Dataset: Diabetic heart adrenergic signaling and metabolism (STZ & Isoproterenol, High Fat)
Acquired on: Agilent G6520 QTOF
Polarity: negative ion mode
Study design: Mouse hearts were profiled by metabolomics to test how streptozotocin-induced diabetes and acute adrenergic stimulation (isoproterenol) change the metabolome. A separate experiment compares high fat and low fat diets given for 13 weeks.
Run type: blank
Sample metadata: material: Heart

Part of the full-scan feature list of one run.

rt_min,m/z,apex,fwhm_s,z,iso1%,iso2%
8.77,201.029,1.2e4,52,1,11,-
8.80,362.883,6.4e3,125,-,-,-
8.92,89.019,7.5e3,64,-,-,-
9.00,171.018,1.7e4,63,-,-,-
9.13,192.994,6.4e3,135,-,-,-
9.37,280.882,6.8e3,115,-,-,-
9.42,145.053,3.6e4,102,-,-,-
9.42,203.010,8.4e3,52,-,-,-
9.76,256.838,1.1e4,74,-,-,-
9.76,198.882,7.6e3,89,-,-,-
9.80,316.792,7.9e3,60,-,-,-
9.85,250.822,6.7e3,72,-,-,-
9.86,258.835,1.0e4,73,-,-,-
10.03,202.042,6.2e3,27,-,-,-
10.21,154.053,2.8e4,38,1,11,-
10.33,798.389,1.1e4,58,-,-,-
10.39,970.264,7.3e3,63,-,-,-
10.39,968.267,6.3e3,61,-,-,-
10.41,678.481,1.2e4,59,-,-,-
10.41,1030.218,6.3e3,62,1,31,-
10.43,796.392,1.7e4,59,-,-,-
10.43,676.484,1.1e4,59,-,-,-
10.43,734.441,7.2e3,65,-,-,-
10.43,852.353,6.9e3,62,-,-,-
10.44,94.919,2.3e4,111,-,-,-
10.44,792.398,1.5e4,58,-,-,-
10.46,618.527,1.2e4,55,-,-,-
10.46,736.438,9.2e3,60,-,-,-
10.48,854.350,6.7e3,63,-,-,-
10.49,738.435,7.3e3,58,-,-,-
10.49,1028.221,7.1e3,64,-,-,-
10.51,794.395,2.0e4,59,-,-,-
10.51,154.872,6.4e3,61,-,-,-
10.53,680.478,8.1e3,59,1,21,-
10.53,790.402,6.6e3,63,-,-,-
10.56,442.659,1.5e4,53,-,-,-
10.56,272.782,1.4e4,53,-,-,-
10.56,620.524,1.1e4,55,-,-,-
10.56,622.521,7.4e3,54,-,-,-
10.56,616.530,7.3e3,55,-,-,-
10.56,440.662,6.3e3,54,-,-,-
10.61,268.788,6.3e4,57,-,-,-
10.63,502.613,2.2e4,54,-,-,-
10.63,500.616,1.8e4,53,-,-,-
10.63,208.834,8.3e3,56,-,-,-
10.64,92.922,3.6e4,112,-,-,-
10.66,562.567,2.1e4,53,-,-,-
10.66,444.656,1.8e4,52,-,-,-
10.66,558.573,1.6e4,53,-,-,-
10.66,446.653,1.2e4,51,-,-,-
10.66,498.619,6.2e3,53,-,-,-
10.68,560.570,2.4e4,52,-,-,-
10.68,326.745,1.6e4,52,-,-,-
10.68,564.564,1.2e4,51,-,-,-
10.69,270.785,4.1e4,57,-,-,-
10.71,210.831,9.7e3,61,-,-,-
10.73,266.791,3.9e4,55,-,-,-
10.73,152.875,1.9e4,62,-,-,-
10.73,384.701,6.6e3,55,-,-,-
10.73,386.699,6.6e3,52,-,-,-
10.74,504.610,1.7e4,53,-,-,-
10.74,506.607,8.3e3,54,-,-,-
10.76,150.878,1.9e4,67,-,-,-
10.76,328.742,1.3e4,52,-,-,-
10.79,324.748,8.1e3,54,-,-,-
10.81,270.962,8.1e3,68,-,-,-
10.93,146.974,7.5e4,8,1,4,36
10.94,201.028,2.3e5,6,1,7,2
10.94,115.014,6.9e4,9,-,-,-
10.94,1009.994,3.8e4,9,1,24,4
10.94,313.037,1.9e4,6,1,13,-
10.94,258.984,9.4e3,7,-,-,-
10.94,168.954,8.9e3,8,-,-,-
10.94,370.994,8.5e3,6,1,13,37
10.94,226.912,8.3e3,7,-,-,-
10.94,256.838,7.6e3,5,-,-,-
10.94,258.836,6.1e3,6,-,-,-
10.96,187.032,8.4e5,9,1,7,2
10.96,186.035,2.1e5,9,-,-,-
10.96,223.008,3.0e4,6,1,6,-
10.96,220.997,2.4e4,7,1,10,-
10.96,280.965,1.9e4,6,-,-,-
10.96,335.018,1.7e4,5,-,-,-
10.96,114.017,1.7e4,10,-,-,-
10.96,364.947,8.4e3,8,-,-,-
10.96,392.974,6.2e3,4,-,-,-
10.98,89.019,1.7e4,10,-,-,-
10.98,244.990,1.6e4,5,-,-,-
10.98,217.041,1.4e4,7,-,-,-
10.98,110.999,1.1e4,8,-,-,-
10.98,208.947,9.8e3,7,-,-,-
10.98,418.998,8.1e3,4,-,-,-
10.98,129.020,6.1e3,5,-,-,-
10.99,171.018,3.2e4,7,1,8,-
10.99,192.999,2.1e4,6,1,7,-
10.99,240.037,1.5e4,6,1,11,-
10.99,108.984,1.2e4,8,-,-,-
10.99,274.916,8.9e3,7,-,-,-
10.99,87.003,8.4e3,7,-,-,-
10.99,305.009,6.5e3,10,-,-,-
11.01,216.959,1.2e4,9,-,-,-
11.01,274.999,8.9e3,6,-,-,-
11.01,232.991,8.4e3,8,-,-,-
11.01,190.984,8.0e3,7,-,-,-
11.01,256.951,7.8e3,8,-,-,-
11.01,322.921,6.4e3,7,-,-,-
11.04,128.027,1.1e5,11,-,-,-
11.04,150.008,2.1e4,10,-,-,-
11.04,255.969,6.9e3,9,-,-,-
11.06,195.042,9.1e3,6,-,-,-
11.07,116.963,8.4e3,71,-,-,-
11.11,141.008,8.1e4,40,1,6,1
11.12,246.969,2.0e4,35,-,-,-
11.12,328.970,1.2e4,27,1,13,-
11.12,368.960,6.8e3,23,-,-,-
11.14,310.920,8.0e3,43,-,-,-
11.16,59.010,2.3e4,126,1,3,-
11.16,612.774,1.3e4,34,-,-,-
11.17,204.959,1.4e4,51,1,5,-
11.17,270.930,1.3e4,39,-,-,-
11.17,352.928,9.1e3,31,1,16,-
11.19,824.697,8.5e3,30,-,-,-
11.19,376.891,6.7e3,37,-,-,-
11.19,180.999,6.3e3,48,-,-,-
11.19,718.735,6.2e3,32,-,-,-
11.21,286.960,1.1e4,34,-,-,-
11.21,506.813,1.1e4,39,-,-,-
11.21,546.805,6.9e3,37,1,11,-
11.22,400.852,2.1e4,44,1,6,6
11.22,458.809,9.3e3,44,-,-,-
11.24,392.840,9.3e3,48,-,-,-
11.26,440.843,9.7e3,39,-,-,-
11.29,294.890,2.3e4,51,-,-,-
11.31,352.848,1.2e4,51,-,-,-
11.32,286.879,1.1e4,56,-,-,-
11.36,334.882,1.4e4,47,-,-,-
11.41,188.929,4.2e4,64,-,-,-
11.44,228.920,2.0e4,54,1,4,-
11.46,246.886,1.5e4,63,-,-,-
11.57,122.960,1.3e4,65,-,-,-
11.69,173.095,7.9e3,32,1,12,-
11.74,151.017,2.2e4,15,1,8,-
12.10,135.022,3.1e4,11,1,6,2
12.17,310.864,8.8e3,71,1,7,-
12.22,191.046,2.5e4,11,1,11,3
12.24,262.861,7.0e3,99,-,-,-
12.25,378.225,6.6e3,13,-,-,-
12.35,181.024,6.2e3,9,1,11,-
12.40,179.046,1.2e4,15,1,8,-
12.47,244.894,7.1e3,91,-,-,-
12.50,165.031,6.6e3,14,1,9,-
12.63,204.902,2.6e4,191,-,-,-
12.67,145.089,4.1e4,29,-,-,-
12.68,326.837,9.5e3,86,-,-,-
12.70,260.867,8.4e3,165,-,-,-
12.77,195.040,9.6e3,19,-,-,-
12.82,131.074,2.1e4,33,-,-,-
13.13,342.812,8.4e3,86,-,-,-
13.15,278.834,7.3e3,94,-,-,-
13.33,220.876,2.6e4,175,-,-,-
13.40,193.025,8.8e3,9,1,7,-
13.41,595.470,1.3e4,67,1,38,-
13.51,593.455,1.5e4,54,1,42,-
13.51,326.897,6.4e3,14,-,-,-
13.53,124.007,2.5e4,13,1,6,-
13.55,167.011,3.2e5,12,-,-,-
13.55,188.992,2.0e4,12,1,8,-
13.55,204.965,1.9e4,13,-,-,-
13.55,335.034,1.8e4,10,1,14,3
13.55,372.989,8.0e3,8,1,14,9
13.55,357.016,6.6e3,10,1,16,-
13.56,244.956,6.2e3,12,-,-,-
13.73,132.022,8.3e3,11,-,-,-
13.81,128.027,1.6e4,12,-,-,-
13.81,102.049,1.4e4,11,1,9,-
13.83,146.037,1.0e5,11,1,6,1
13.83,168.017,2.9e4,14,1,7,-
13.83,183.991,2.8e4,12,1,8,8
13.84,305.926,7.2e3,13,-,-,-
13.91,591.440,6.4e3,45,1,42,-
14.03,236.849,1.2e4,141,-,-,-
14.04,276.840,6.6e3,160,-,-,-
14.19,138.933,1.2e4,255,-,-,-
14.19,154.910,6.4e3,123,-,-,-
14.42,445.314,1.2e4,34,1,34,-
14.47,537.395,8.8e3,33,-,-,-
14.90,467.355,1.3e4,18,1,30,-
15.45,238.066,1.0e4,17,2,30,-
15.93,254.611,6.9e3,11,2,35,-
16.08,224.051,3.9e4,10,2,23,-
16.08,225.055,1.0e4,10,2,19,-
16.12,246.063,6.8e3,8,2,26,-
16.12,255.618,6.2e3,13,2,30,-
17.86,309.087,6.9e3,6,1,22,-
17.87,390.988,1.0e4,21,1,15,-
17.87,406.963,9.2e3,12,1,14,30
17.89,366.971,4.9e4,55,1,13,-
17.91,350.997,1.1e5,58,1,12,-
17.92,696.997,4.0e4,43,1,24,12
17.92,718.979,1.8e4,49,1,24,15
17.92,703.005,1.4e4,51,1,30,-
17.92,1027.025,1.1e4,35,1,36,17
17.94,329.017,7.8e5,51,1,11,3
17.94,659.045,2.3e5,38,1,23,7
17.94,681.025,6.4e4,46,1,26,-
17.94,989.073,2.8e4,32,1,42,15
17.94,283.012,1.9e4,52,-,-,-
17.94,311.006,1.4e4,51,1,14,-
17.94,239.023,1.4e4,50,-,-,-
17.94,505.020,1.2e4,10,2,39,-
17.94,663.038,1.1e4,37,1,26,-
17.94,670.035,9.6e3,10,2,50,-
17.94,169.968,7.2e3,54,-,-,-
17.94,1049.004,7.0e3,35,1,47,26
17.96,215.056,2.6e4,9,1,10,3
17.96,164.002,2.3e4,43,2,18,-
17.96,1011.051,1.7e4,28,1,43,25
17.96,333.009,1.6e4,52,1,15,-
17.96,494.030,1.3e4,12,2,45,-
17.96,285.027,8.3e3,50,1,16,-
17.96,545.084,7.8e3,8,1,25,-
17.97,284.018,7.9e3,45,-,-,-
17.97,1033.030,7.2e3,15,1,48,36
17.97,662.047,6.4e3,29,-,-,-
17.99,973.096,1.7e4,14,1,49,31
17.99,293.075,1.5e4,44,-,-,-
18.01,995.074,9.2e3,14,1,57,42
18.01,267.028,7.4e3,19,-,-,-
18.01,651.060,6.9e3,13,2,50,-
18.02,313.039,2.4e5,16,1,24,22
18.02,643.067,9.1e4,15,1,36,25
18.02,665.047,2.5e4,15,1,40,33
18.02,335.020,2.2e4,18,1,25,21
18.02,683.024,7.4e3,38,-,-,-
18.02,223.045,6.9e3,16,-,-,-
18.04,627.090,1.4e4,11,1,47,49
18.06,273.060,7.3e3,41,-,-,-
18.07,159.105,9.0e3,44,1,12,-
18.09,658.042,2.5e4,15,-,-,-
18.09,988.071,9.2e3,15,-,-,-
18.10,291.071,6.8e5,45,1,11,-
18.10,247.081,1.2e4,44,-,-,-
18.10,680.023,6.5e3,18,-,-,-
18.12,1026.027,9.3e3,26,-,-,-
18.12,1042.000,8.0e3,26,-,-,-
18.12,1005.051,6.3e3,26,1,41,15
18.14,343.991,3.0e5,26,1,12,2
18.14,688.997,2.1e4,17,1,26,8
18.14,711.974,1.3e4,28,1,26,15
18.14,253.998,1.0e4,27,-,-,-
18.15,674.020,1.0e5,26,1,24,7
18.15,1019.027,8.5e3,19,1,40,17
18.17,696.000,2.8e4,30,-,-,-
18.17,666.533,7.1e3,24,1,24,-
18.20,1004.048,1.7e4,25,-,-,-
18.60,368.983,6.2e3,53,-,-,-
18.72,255.075,8.4e3,10,1,15,-
18.73,112.034,8.4e3,15,-,-,-
18.88,232.912,6.6e3,9,1,15,-
18.98,309.087,1.7e4,11,1,16,8
19.05,405.963,6.7e3,54,-,-,-
19.12,381.945,3.2e4,50,1,14,-
19.15,325.980,9.7e3,46,-,-,-
19.15,748.928,9.2e3,41,1,32,-
19.17,344.993,8.2e4,47,-,-,-
19.18,291.070,3.2e5,47,1,12,-
19.18,365.972,8.5e4,51,-,-,-
19.18,711.976,1.7e4,41,1,27,-
19.18,226.977,6.4e3,43,-,-,-
19.20,239.080,2.2e4,10,1,14,-
19.20,726.947,2.1e4,37,1,25,15
19.20,1055.977,1.2e4,33,1,46,-
19.20,256.013,9.3e3,47,-,-,-
19.22,343.991,7.0e5,47,-,-,-
19.22,688.994,1.5e5,37,1,23,6
19.23,710.974,5.6e4,38,-,-,-
19.23,253.998,2.5e4,47,-,-,-
19.23,1033.997,2.5e4,31,1,35,12
19.23,732.955,1.2e4,44,1,41,-
19.23,300.002,8.4e3,45,-,-,-
19.23,293.074,7.6e3,48,-,-,-
19.25,674.018,2.5e4,50,1,27,-
19.27,345.995,1.5e4,46,-,-,-
19.27,695.999,1.0e4,52,-,-,-
19.30,267.110,1.4e4,10,1,16,-
19.33,346.988,2.5e4,10,1,14,39
19.33,117.012,1.1e4,10,1,6,-
19.33,691.992,9.7e3,11,1,30,45
19.37,352.982,9.8e3,12,1,18,56
19.40,119.020,7.8e3,5,-,-,-
19.41,133.006,1.5e4,11,1,5,-
19.41,137.019,1.4e4,11,-,-,-
19.41,314.951,1.1e4,11,1,18,15
19.41,318.964,9.7e3,11,1,18,15
19.41,240.989,6.5e3,14,1,13,-
19.43,114.996,6.6e3,10,-,-,-
19.43,236.976,6.4e3,11,-,-,-
19.51,383.962,6.7e3,51,1,29,-
19.53,147.021,6.3e4,11,1,7,-
19.53,250.991,9.3e3,11,-,-,-
19.71,265.030,8.2e3,9,-,-,-
19.75,351.005,1.3e4,6,-,-,-
19.86,350.996,8.1e3,34,-,-,-
19.88,441.955,1.7e4,17,1,14,8
19.88,118.934,1.1e4,18,-,-,-
19.90,389.034,4.9e4,10,1,14,-
19.91,252.902,1.4e4,16,-,-,-
19.93,463.935,1.0e4,18,1,19,11
20.04,658.041,6.3e3,47,-,-,-
20.08,315.037,8.1e3,41,1,15,-
20.18,313.038,4.5e4,41,1,25,-
20.18,335.019,8.8e3,36,1,24,20
20.19,366.912,6.5e3,11,1,22,-
20.21,288.936,1.9e4,11,1,17,12
20.21,198.944,7.8e3,11,-,-,-
20.34,232.912,7.9e3,13,1,16,15
20.41,261.060,6.8e3,15,1,11,-
20.44,291.069,1.8e5,5,1,12,2
20.46,361.058,2.9e4,8,-,-,-
20.46,346.038,2.1e4,8,1,15,-
20.48,254.969,7.3e4,7,-,-,-
20.48,175.018,1.2e4,6,-,-,-
20.53,216.916,1.0e4,19,-,-,-
20.54,112.930,1.2e5,9,-,-,-
20.54,405.010,3.8e4,10,1,15,13
20.54,114.926,1.1e4,10,-,-,-
20.56,441.964,1.2e4,25,-,-,-
20.61,463.945,1.0e4,30,1,17,-
20.61,174.937,7.3e3,29,-,-,-
20.61,198.908,6.6e3,20,-,-,-
20.71,291.070,2.8e5,16,1,12,2
20.74,261.060,2.0e4,9,1,12,-
20.81,137.016,9.9e3,8,-,-,-
20.82,216.969,8.1e3,10,1,14,-
21.06,260.995,1.3e4,9,1,12,26
21.22,507.204,8.5e3,22,-,-,-
21.35,170.823,7.7e3,30,-,-,-
21.37,232.913,1.4e4,32,-,-,-
21.49,134.886,3.2e4,8,1,13,37
21.49,116.921,1.4e4,9,-,-,-
21.50,272.870,3.1e4,12,1,22,14
21.50,196.894,6.5e3,13,-,-,-
21.52,194.895,6.4e4,12,-,-,-
21.52,347.025,2.1e4,9,1,13,3
21.52,176.885,1.5e4,12,1,18,-
21.52,195.895,1.1e4,12,-,-,-
21.87,329.021,1.5e4,44,1,14,-
21.87,273.060,8.1e3,36,-,-,-
21.90,351.004,7.0e3,43,-,-,-
21.92,605.132,1.0e4,29,1,29,9
21.95,314.051,6.4e3,41,-,-,-
21.97,335.031,1.1e4,41,1,15,-
21.98,291.070,7.3e5,37,1,11,2
22.02,313.050,4.9e4,39,-,-,-
22.03,247.081,1.1e4,37,1,15,-
22.03,159.104,9.4e3,37,-,-,-
22.18,295.015,6.3e3,17,1,19,13
22.35,307.064,6.1e3,9,1,12,-
22.37,232.912,1.9e4,11,-,-,-
22.40,205.023,1.4e4,9,1,11,-
22.42,205.024,1.5e4,9,1,10,-
22.55,212.990,6.2e3,16,-,-,-
22.57,294.979,2.9e4,20,-,-,-
22.58,191.009,2.8e5,19,1,7,2
22.60,111.001,5.9e4,19,1,6,-
22.60,372.954,2.5e4,20,1,21,13
22.61,197.029,8.5e3,18,-,-,-
22.68,293.983,7.5e3,20,-,-,-
22.83,129.011,3.5e4,8,1,7,1
22.83,172.998,1.5e4,9,-,-,-
22.83,85.023,1.0e4,9,1,6,-
22.95,372.954,6.6e3,26,1,21,13
24.11,343.979,2.0e4,156,-,-,-
24.11,426.004,9.7e3,11,1,14,-
26.15,172.948,1.4e4,312,-,-,-
26.21,154.938,1.0e4,318,-,-,-
26.25,258.908,6.3e3,309,-,-,-
26.43,232.912,2.3e4,249,-,-,-
26.58,286.898,8.0e3,250,-,-,-
26.73,583.233,1.5e4,9,1,39,10
26.83,289.043,6.7e3,14,1,25,-
26.84,211.068,2.7e4,11,1,17,5
26.84,93.028,2.0e4,10,1,8,-
26.84,325.017,8.9e3,14,1,24,49
26.86,271.087,7.7e3,11,1,22,-
26.88,59.010,7.4e3,11,-,-,-
26.94,463.286,8.3e3,9,1,34,-
27.03,581.217,1.2e4,9,1,40,-
27.04,285.084,1.3e4,11,1,26,14
27.16,557.434,1.1e4,33,-,-,-
27.16,265.134,9.3e3,8,1,19,-
27.21,559.450,1.0e4,41,1,38,-
27.24,519.088,7.2e3,21,-,-,-
27.26,421.208,1.1e4,8,1,23,-
27.26,465.108,1.0e4,15,1,39,22
27.39,255.220,2.3e4,11,1,18,-
27.41,405.138,6.1e4,14,1,33,13
27.41,281.234,8.5e3,26,1,22,-
27.42,441.114,5.4e4,15,1,30,43
27.49,556.304,6.3e3,11,1,27,12
